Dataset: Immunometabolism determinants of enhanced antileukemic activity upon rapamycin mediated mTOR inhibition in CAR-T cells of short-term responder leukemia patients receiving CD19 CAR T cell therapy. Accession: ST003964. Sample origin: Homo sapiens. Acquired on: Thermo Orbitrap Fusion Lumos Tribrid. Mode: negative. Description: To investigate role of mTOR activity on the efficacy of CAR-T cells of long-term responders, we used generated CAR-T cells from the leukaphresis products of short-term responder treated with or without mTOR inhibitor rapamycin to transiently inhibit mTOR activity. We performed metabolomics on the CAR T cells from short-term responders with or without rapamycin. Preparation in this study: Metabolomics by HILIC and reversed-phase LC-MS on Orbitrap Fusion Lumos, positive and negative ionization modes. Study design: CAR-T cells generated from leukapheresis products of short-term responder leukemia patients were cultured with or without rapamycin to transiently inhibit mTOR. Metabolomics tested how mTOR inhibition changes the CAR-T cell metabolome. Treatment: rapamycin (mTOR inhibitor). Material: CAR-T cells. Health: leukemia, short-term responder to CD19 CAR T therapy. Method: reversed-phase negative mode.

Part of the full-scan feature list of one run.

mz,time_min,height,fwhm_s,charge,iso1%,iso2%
613.0134,17.17,7.9e4,5,-,-,-
208.9843,17.17,7.0e4,34,-,-,-
118.9269,17.18,1.8e5,36,-,-,-
591.0104,17.18,7.4e4,7,-,-,-
316.9481,17.19,1.6e5,22,-,-,-
243.0874,17.19,1.0e5,26,-,-,-
132.8678,17.20,4.2e5,56,-,-,-
317.1244,17.20,8.5e4,21,-,-,-
401.0229,17.20,7.2e4,6,-,-,-
505.0322,17.20,7.0e4,5,-,-,-
248.0800,17.21,2.6e5,39,-,-,-
581.0065,17.21,1.0e5,10,-,-,-
333.1922,17.21,6.9e4,4,-,-,-
194.9058,17.22,1.3e5,26,-,-,-
142.9926,17.22,7.5e4,43,-,-,-
513.0368,17.23,8.8e4,9,-,-,-
402.9842,17.23,7.5e4,14,-,-,-
134.8653,17.24,2.8e5,55,-,-,-
326.1878,17.24,2.0e5,32,-,-,-
136.8629,17.24,1.3e5,44,-,-,-
175.0612,17.24,1.1e5,43,-,-,-
540.3308,17.24,8.8e4,6,-,-,-
561.0186,17.24,8.7e4,8,-,-,-
227.0926,17.24,8.4e4,10,-,-,-
344.9794,17.24,8.0e4,8,-,-,-
589.0319,17.24,7.4e4,6,-,-,-
609.0390,17.24,7.2e4,4,-,-,-
154.9926,17.24,7.0e4,29,-,-,-
518.9900,17.24,7.0e4,17,-,-,-
200.9980,17.24,6.9e4,3,-,-,-
223.0199,17.24,6.9e4,9,-,-,-
327.0076,17.24,6.6e4,6,-,-,-
369.0165,17.25,8.0e4,8,-,-,-
190.9937,17.25,7.0e4,11,-,-,-
577.0119,17.26,8.7e4,2,-,-,-
627.0294,17.27,8.9e4,12,-,-,-
102.9568,17.27,7.7e4,23,-,-,-
353.0238,17.27,7.0e4,4,-,-,-
613.0136,17.31,8.6e4,11,-,-,-
173.0031,17.31,6.8e4,5,-,-,-
